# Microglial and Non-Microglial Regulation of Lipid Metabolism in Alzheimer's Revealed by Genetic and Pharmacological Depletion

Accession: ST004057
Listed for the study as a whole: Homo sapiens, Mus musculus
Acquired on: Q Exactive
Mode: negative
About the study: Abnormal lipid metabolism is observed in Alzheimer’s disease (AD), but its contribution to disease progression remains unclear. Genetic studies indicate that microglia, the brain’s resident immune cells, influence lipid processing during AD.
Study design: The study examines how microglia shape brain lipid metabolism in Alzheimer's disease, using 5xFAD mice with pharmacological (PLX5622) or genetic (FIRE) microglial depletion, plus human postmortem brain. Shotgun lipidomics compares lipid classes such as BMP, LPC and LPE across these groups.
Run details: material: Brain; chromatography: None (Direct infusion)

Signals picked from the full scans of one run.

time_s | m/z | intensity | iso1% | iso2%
66 | 841.530 | 3.9e5 | 64 | -
66 | 838.555 | 3.8e5 | 54 | -
66 | 700.525 | 3.8e5 | 40 | -
66 | 500.959 | 3.8e5 | - | -
66 | 868.558 | 3.7e5 | 63 | 35
66 | 554.951 | 3.5e5 | - | -
66 | 820.929 | 3.5e5 | - | -
66 | 798.480 | 3.4e5 | 43 | -
66 | 837.619 | 3.4e5 | - | -
66 | 751.544 | 3.2e5 | - | -
66 | 744.551 | 3.1e5 | 47 | -
66 | 954.923 | 3.0e5 | - | -
66 | 782.485 | 3.0e5 | - | -
66 | 720.936 | 2.9e5 | - | -
66 | 681.470 | 2.9e5 | 33 | -
66 | 920.842 | 2.7e5 | - | -
66 | 659.535 | 2.7e5 | - | -
66 | 716.519 | 2.7e5 | 45 | -
66 | 736.501 | 2.7e5 | - | -
66 | 846.553 | 2.7e5 | 60 | 16
66 | 766.512 | 2.6e5 | 43 | -
66 | 578.441 | 2.6e5 | 21 | -
66 | 704.941 | 2.5e5 | - | -
66 | 818.624 | 2.5e5 | - | -
66 | 688.479 | 2.5e5 | - | -
66 | 764.533 | 2.4e5 | - | -
66 | 886.603 | 2.3e5 | - | -
66 | 987.836 | 2.3e5 | - | -
66 | 738.503 | 2.2e5 | - | -
66 | 821.541 | 2.2e5 | - | -
66 | 604.947 | 2.1e5 | - | -
66 | 780.527 | 2.0e5 | 59 | 36
66 | 588.952 | 1.9e5 | - | -
66 | 892.483 | 1.9e5 | - | -
66 | 504.954 | 1.9e5 | - | -
66 | 804.934 | 1.9e5 | - | -
66 | 544.314 | 1.9e5 | - | -
66 | 770.932 | 1.9e5 | - | -
66 | 824.495 | 1.8e5 | - | -
66 | 620.942 | 1.8e5 | - | -
66 | 863.561 | 1.8e5 | - | -
66 | 760.510 | 1.8e5 | 55 | 95
66 | 567.433 | 1.8e5 | - | -
69 | 762.561 | 2.6e5 | - | -
73 | 794.543 | 5.6e6 | - | -
73 | 768.527 | 3.9e6 | 46 | -
73 | 678.431 | 3.1e6 | 40 | 9
73 | 708.434 | 3.0e6 | 39 | 27
73 | 778.510 | 2.5e6 | 46 | -
73 | 888.619 | 2.2e6 | 53 | -
73 | 686.472 | 2.2e6 | 42 | 9
73 | 693.467 | 2.1e6 | - | -
73 | 575.441 | 1.7e6 | 35 | 36
73 | 765.564 | 1.7e6 | 46 | 28
73 | 722.449 | 1.3e6 | 38 | 30
73 | 766.535 | 1.3e6 | 47 | -
73 | 774.540 | 1.1e6 | - | -
73 | 860.634 | 1.0e6 | - | -
73 | 826.511 | 9.7e5 | 50 | 27
73 | 986.833 | 9.4e5 | 17 | -
73 | 797.543 | 8.2e5 | 28 | -
73 | 796.557 | 7.8e5 | 51 | 30
73 | 598.494 | 7.8e5 | - | -
73 | 601.513 | 7.7e5 | - | -
73 | 816.527 | 7.4e5 | 55 | -
73 | 802.511 | 7.3e5 | 51 | 29
73 | 789.544 | 6.0e5 | - | -
73 | 602.506 | 6.0e5 | - | -
73 | 565.436 | 5.5e5 | 48 | -
73 | 878.598 | 5.1e5 | 47 | -
73 | 806.542 | 5.0e5 | 46 | -
73 | 883.529 | 4.9e5 | - | -
73 | 887.551 | 4.8e5 | - | -
73 | 906.629 | 4.4e5 | 63 | -
73 | 820.558 | 4.4e5 | 48 | 17
73 | 824.570 | 4.3e5 | - | -
73 | 810.519 | 4.1e5 | 44 | 30
73 | 845.561 | 3.8e5 | - | -
73 | 728.556 | 3.4e5 | - | -
73 | 868.558 | 3.2e5 | - | -
73 | 841.530 | 3.1e5 | - | -
73 | 763.506 | 3.1e5 | 61 | -
73 | 862.604 | 3.0e5 | 64 | -
73 | 920.921 | 2.9e5 | - | -
73 | 798.480 | 2.9e5 | 46 | -
73 | 782.486 | 2.8e5 | 44 | -
73 | 792.542 | 2.8e5 | 24 | -
73 | 852.501 | 2.7e5 | 45 | 42
73 | 952.831 | 2.7e5 | - | -
73 | 754.937 | 2.4e5 | - | -
73 | 682.587 | 2.2e5 | 54 | 28
73 | 986.912 | 2.2e5 | - | -
73 | 766.512 | 2.2e5 | - | -
73 | 788.518 | 2.2e5 | - | -
73 | 820.929 | 2.1e5 | - | -
73 | 654.944 | 2.1e5 | - | -
73 | 846.554 | 2.1e5 | 68 | -
73 | 886.840 | 2.1e5 | - | -
73 | 716.519 | 2.1e5 | - | -
73 | 764.533 | 2.0e5 | - | -
73 | 695.473 | 2.0e5 | - | -
73 | 954.923 | 2.0e5 | - | -
73 | 736.501 | 2.0e5 | 47 | -
73 | 554.951 | 2.0e5 | - | -
73 | 742.535 | 2.0e5 | - | -
73 | 854.930 | 2.0e5 | - | -
73 | 628.540 | 2.0e5 | - | -
73 | 920.842 | 2.0e5 | - | -
73 | 905.617 | 1.9e5 | - | -
73 | 681.470 | 1.9e5 | - | -
73 | 773.528 | 1.8e5 | - | -
74 | 787.526 | 1.8e5 | - | -
74 | 778.556 | 2.6e5 | - | -
75 | 700.525 | 3.5e5 | - | -
75 | 524.275 | 2.5e5 | - | -
75 | 818.523 | 2.2e5 | - | -
77 | 798.553 | 2.2e5 | - | -
82 | 920.921 | 4.5e5 | - | -
82 | 754.937 | 3.6e5 | 19 | -
82 | 986.912 | 3.4e5 | 26 | 13
82 | 654.944 | 3.3e5 | - | -
82 | 820.929 | 3.3e5 | 22 | -
82 | 720.936 | 2.7e5 | - | -
82 | 767.516 | 2.0e5 | - | -
82 | 704.941 | 1.8e5 | - | -
82 | 604.947 | 1.8e5 | - | -
82 | 889.622 | 1.9e6 | 65 | -
82 | 779.513 | 1.8e6 | 12 | -
82 | 807.545 | 3.6e5 | - | -
82 | 886.603 | 3.0e5 | 63 | -
82 | 554.951 | 2.6e5 | - | -
82 | 822.537 | 2.1e5 | - | -
82 | 909.544 | 2.1e5 | - | -
82 | 781.531 | 1.9e5 | - | -
87 | 806.542 | 8.7e5 | - | -
87 | 786.522 | 5.3e5 | - | -
87 | 748.522 | 4.0e5 | 62 | -
87 | 829.512 | 2.6e5 | 68 | -
87 | 776.546 | 1.8e5 | - | -
89 | 780.513 | 2.0e5 | - | -
94 | 754.571 | 2.2e5 | - | -
95 | 659.943 | 1.8e5 | - | -
100 | 592.946 | 1.8e5 | - | -
104 | 500.959 | 4.2e5 | - | -
104 | 854.930 | 3.5e5 | 17 | -
104 | 954.923 | 3.4e5 | - | -
104 | 509.953 | 2.3e5 | - | -
105 | 835.622 | 1.6e6 | - | -
105 | 750.540 | 1.0e6 | - | -
105 | 858.517 | 4.1e5 | - | -
105 | 842.542 | 4.0e5 | - | -
105 | 798.555 | 3.6e5 | - | -
105 | 777.561 | 2.7e5 | - | -
105 | 762.517 | 2.6e5 | 47 | -
105 | 776.554 | 2.2e5 | - | -
107 | 780.513 | 2.5e5 | - | -
107 | 559.950 | 2.2e5 | - | -
107 | 865.497 | 1.8e5 | - | -
107 | 798.480 | 4.3e5 | - | -
107 | 812.532 | 1.8e5 | - | -
112 | 820.929 | 2.5e5 | - | -
114 | 748.522 | 4.0e5 | - | -
114 | 870.553 | 1.8e5 | - | -
115 | 837.533 | 3.5e5 | - | -
115 | 780.513 | 2.4e5 | - | -
115 | 743.538 | 2.2e5 | - | -
115 | 800.496 | 1.8e5 | - | -
117 | 887.551 | 8.3e5 | - | -
117 | 745.554 | 2.1e5 | - | -
118 | 765.524 | 2.1e5 | - | -
118 | 554.951 | 2.2e5 | - | -
119 | 723.514 | 5.6e5 | - | -
119 | 682.587 | 3.8e5 | - | -
119 | 794.543 | 9.3e6 | 50 | 28
119 | 834.525 | 8.1e6 | 53 | 16
119 | 678.431 | 5.1e6 | 37 | -
119 | 708.434 | 4.8e6 | 38 | 31
119 | 790.534 | 3.5e6 | 57 | 14
119 | 720.515 | 3.3e6 | 46 | -
119 | 575.441 | 2.7e6 | 37 | 31
119 | 862.649 | 2.7e6 | 52 | 29
119 | 765.564 | 2.7e6 | 48 | 29
119 | 822.574 | 2.5e6 | 52 | -
119 | 844.639 | 2.2e6 | 56 | 29
119 | 774.540 | 1.8e6 | - | -
119 | 860.634 | 1.7e6 | - | -
119 | 802.511 | 1.3e6 | 51 | 33
119 | 747.513 | 1.1e6 | 37 | -
119 | 762.503 | 1.1e6 | 47 | -
119 | 840.526 | 1.0e6 | - | -
119 | 771.527 | 9.0e5 | 54 | 36
119 | 836.614 | 8.8e5 | 61 | -
119 | 820.558 | 8.0e5 | - | -
119 | 848.632 | 7.8e5 | 64 | 30
119 | 810.518 | 7.7e5 | 44 | 27
119 | 726.540 | 6.3e5 | 52 | -
119 | 838.555 | 5.8e5 | - | -
119 | 846.553 | 3.8e5 | 64 | -
119 | 762.561 | 3.7e5 | 50 | 44
119 | 788.518 | 3.6e5 | 51 | -
119 | 778.571 | 3.5e5 | - | -
119 | 681.470 | 3.4e5 | 37 | -
119 | 836.633 | 3.2e5 | - | -
119 | 784.501 | 3.0e5 | 45 | -
119 | 892.483 | 2.8e5 | 59 | -
119 | 760.510 | 2.6e5 | - | -
119 | 544.314 | 2.4e5 | - | -
119 | 799.483 | 2.4e5 | - | -
119 | 853.504 | 2.3e5 | - | -
119 | 629.488 | 2.3e5 | - | -
119 | 793.595 | 2.3e5 | - | -
119 | 752.496 | 2.1e5 | 58 | 39
119 | 720.936 | 1.9e5 | - | -
119 | 832.639 | 1.9e5 | 57 | -
119 | 843.527 | 1.9e5 | 70 | -
119 | 592.946 | 1.8e5 | - | -
120 | 768.527 | 6.6e6 | 49 | 32
120 | 686.472 | 3.9e6 | 38 | 10
120 | 834.618 | 3.3e6 | - | -
120 | 722.449 | 2.2e6 | 41 | 28
120 | 766.535 | 2.2e6 | 49 | -
120 | 788.540 | 2.0e6 | 49 | -
120 | 986.833 | 1.8e6 | 18 | -
120 | 816.527 | 1.4e6 | 45 | 32
120 | 746.509 | 1.3e6 | - | -
120 | 728.556 | 6.4e5 | - | -
120 | 847.640 | 5.6e5 | - | -
120 | 751.544 | 5.4e5 | - | -
120 | 904.614 | 5.2e5 | - | -
120 | 700.525 | 5.1e5 | 47 | -
120 | 524.275 | 4.7e5 | 28 | -
120 | 920.842 | 4.0e5 | - | -
120 | 600.492 | 3.7e5 | - | -
120 | 818.624 | 3.7e5 | 59 | -
120 | 826.487 | 3.2e5 | - | -
120 | 659.535 | 3.1e5 | - | -
120 | 787.526 | 2.8e5 | - | -
120 | 758.485 | 2.7e5 | - | -
120 | 808.500 | 2.6e5 | - | -
120 | 814.549 | 2.3e5 | - | -
120 | 876.619 | 2.0e5 | - | -
120 | 825.498 | 2.0e5 | - | -
120 | 717.523 | 1.8e5 | - | -
120 | 868.558 | 5.5e5 | 52 | -
120 | 744.551 | 4.1e5 | - | -
120 | 738.503 | 3.1e5 | 47 | -
120 | 863.608 | 2.8e5 | - | -
120 | 754.937 | 2.6e5 | - | -
120 | 609.946 | 1.9e5 | - | -
121 | 844.558 | 1.3e6 | 52 | -
121 | 775.543 | 1.0e6 | 27 | -
121 | 821.562 | 4.7e5 | - | -
121 | 778.556 | 4.3e5 | 75 | -
121 | 952.831 | 4.3e5 | 19 | -
121 | 832.603 | 3.5e5 | 49 | -
121 | 764.533 | 3.5e5 | - | -
121 | 764.517 | 3.5e5 | - | -
121 | 628.540 | 3.2e5 | - | -
121 | 816.571 | 2.9e5 | - | -
121 | 500.959 | 2.9e5 | - | -
121 | 954.923 | 2.8e5 | - | -
121 | 848.493 | 2.8e5 | 53 | 30
121 | 843.546 | 2.5e5 | - | -
121 | 837.637 | 2.3e5 | - | -
121 | 860.589 | 2.3e5 | - | -
121 | 657.519 | 2.2e5 | - | -
121 | 828.483 | 2.0e5 | 32 | -
121 | 631.504 | 1.9e5 | 51 | -
121 | 830.542 | 1.9e5 | 65 | -
121 | 642.942 | 1.8e5 | - | -
121 | 826.511 | 1.6e6 | 52 | -
121 | 722.510 | 1.2e6 | - | -
121 | 861.637 | 8.6e5 | - | -
121 | 711.434 | 6.0e5 | - | -
121 | 786.522 | 5.8e5 | - | -
121 | 782.486 | 4.6e5 | 52 | -
121 | 852.501 | 4.5e5 | - | -
121 | 680.437 | 4.4e5 | - | -
121 | 806.586 | 4.3e5 | 54 | -
121 | 736.501 | 3.7e5 | - | -
121 | 742.535 | 3.6e5 | - | -
121 | 766.512 | 3.6e5 | - | -
121 | 839.559 | 3.2e5 | 26 | -
121 | 744.431 | 3.0e5 | - | -
121 | 780.527 | 2.9e5 | - | -
121 | 766.392 | 2.8e5 | - | -
121 | 854.496 | 2.7e5 | - | -
121 | 792.527 | 2.6e5 | - | -
121 | 821.541 | 2.6e5 | - | -
121 | 824.495 | 2.5e5 | - | -
121 | 842.524 | 2.5e5 | - | -
121 | 809.503 | 2.4e5 | - | -
121 | 819.528 | 2.2e5 | - | -
121 | 742.936 | 2.1e5 | - | -
121 | 763.548 | 2.1e5 | - | -
121 | 509.953 | 2.0e5 | - | -
121 | 736.390 | 2.0e5 | 39 | -
122 | 824.570 | 7.7e5 | 50 | 18
122 | 879.601 | 4.4e5 | 23 | -
125 | 748.521 | 2.6e5 | - | -
132 | 559.950 | 2.2e5 | - | -
133 | 695.473 | 3.0e5 | - | -
135 | 884.533 | 3.9e5 | - | -
136 | 729.559 | 2.9e5 | - | -
136 | 986.912 | 2.7e5 | 22 | -
136 | 725.449 | 2.6e5 | - | -
136 | 530.299 | 2.3e5 | - | -
136 | 720.936 | 1.8e5 | - | -
136 | 776.546 | 1.8e5 | - | -
136 | 754.937 | 2.5e5 | - | -
137 | 841.530 | 5.5e5 | - | -
137 | 828.509 | 5.1e5 | - | -
137 | 886.840 | 3.6e5 | - | -
137 | 716.520 | 3.5e5 | - | -
137 | 748.522 | 3.3e5 | - | -
137 | 866.542 | 2.0e5 | - | -
137 | 756.588 | 1.8e5 | - | -
137 | 885.545 | 4.9e6 | 52 | -
137 | 778.510 | 3.9e6 | - | -
137 | 888.619 | 3.5e6 | - | -
137 | 693.467 | 3.0e6 | 39 | -
137 | 857.513 | 8.6e5 | - | -
137 | 906.630 | 8.1e5 | 54 | -
137 | 883.529 | 7.6e5 | - | -
137 | 891.638 | 7.0e5 | 24 | -
137 | 862.604 | 5.0e5 | - | -
137 | 905.617 | 3.0e5 | - | -
137 | 863.561 | 2.3e5 | - | -
138 | 878.598 | 8.0e5 | - | -
138 | 500.959 | 3.1e5 | - | -
138 | 654.944 | 2.8e5 | - | -
138 | 854.930 | 2.6e5 | - | -
138 | 822.537 | 2.5e5 | - | -
139 | 554.951 | 2.5e5 | - | -
148 | 642.942 | 1.9e5 | - | -
155 | 787.526 | 1.9e5 | - | -
156 | 822.537 | 2.0e5 | - | -
157 | 878.598 | 7.6e5 | 50 | -
157 | 884.533 | 3.5e5 | - | -
157 | 748.519 | 3.5e5 | - | -
157 | 821.541 | 2.3e5 | - | -
158 | 559.950 | 2.0e5 | - | -
158 | 763.548 | 1.8e5 | - | -
158 | 786.523 | 4.8e5 | 53 | -
158 | 863.608 | 2.7e5 | 24 | -
159 | 837.532 | 2.6e5 | 21 | -
159 | 857.513 | 8.1e5 | 46 | 15
159 | 907.633 | 3.6e5 | 27 | -
159 | 748.522 | 3.0e5 | - | -
159 | 695.474 | 2.8e5 | - | -
159 | 860.589 | 2.1e5 | - | -
160 | 886.548 | 2.4e6 | 29 | 7
160 | 807.545 | 3.6e5 | - | -
160 | 760.510 | 2.1e5 | - | -
160 | 904.614 | 4.2e5 | - | -
161 | 780.514 | 2.2e5 | - | -
163 | 798.555 | 3.1e5 | - | -
163 | 906.629 | 6.4e5 | - | -
164 | 794.563 | 2.2e5 | - | -
169 | 575.441 | 2.5e6 | - | -
169 | 722.449 | 1.9e6 | - | -
169 | 986.833 | 1.5e6 | 19 | -
169 | 826.512 | 1.3e6 | - | -
169 | 746.509 | 1.0e6 | - | -
169 | 802.511 | 1.0e6 | - | -
169 | 762.504 | 8.2e5 | - | -
169 | 577.438 | 7.1e5 | - | -
169 | 848.633 | 6.8e5 | - | -
169 | 711.434 | 5.2e5 | - | -
169 | 837.619 | 4.9e5 | 21 | -
169 | 828.509 | 4.4e5 | 50 | -
169 | 792.542 | 4.1e5 | - | -
169 | 825.574 | 3.9e5 | - | -
169 | 920.842 | 3.2e5 | 17 | -
169 | 920.921 | 3.1e5 | - | -
169 | 778.571 | 2.9e5 | 66 | -
169 | 681.470 | 2.7e5 | - | -
169 | 738.504 | 2.7e5 | - | -
169 | 659.535 | 2.6e5 | - | -
169 | 986.912 | 2.4e5 | 25 | -
169 | 850.632 | 2.3e5 | - | -
169 | 725.449 | 2.3e5 | - | -
169 | 954.923 | 2.2e5 | - | -
169 | 758.485 | 2.1e5 | 40 | -
169 | 754.938 | 2.0e5 | - | -
169 | 559.950 | 2.0e5 | - | -
169 | 820.929 | 1.9e5 | - | -
169 | 500.959 | 1.9e5 | - | -
169 | 654.944 | 1.9e5 | - | -
169 | 642.942 | 1.8e5 | - | -
170 | 629.488 | 2.0e5 | 46 | 38
170 | 765.524 | 2.0e5 | - | -
170 | 808.500 | 1.9e5 | - | -
170 | 509.953 | 1.8e5 | - | -
171 | 716.520 | 3.4e5 | - | -
171 | 863.634 | 2.1e5 | - | -
171 | 863.608 | 2.5e5 | - | -
171 | 760.510 | 2.4e5 | 46 | 99
171 | 909.544 | 1.9e5 | - | -
172 | 885.545 | 4.4e6 | 55 | 16
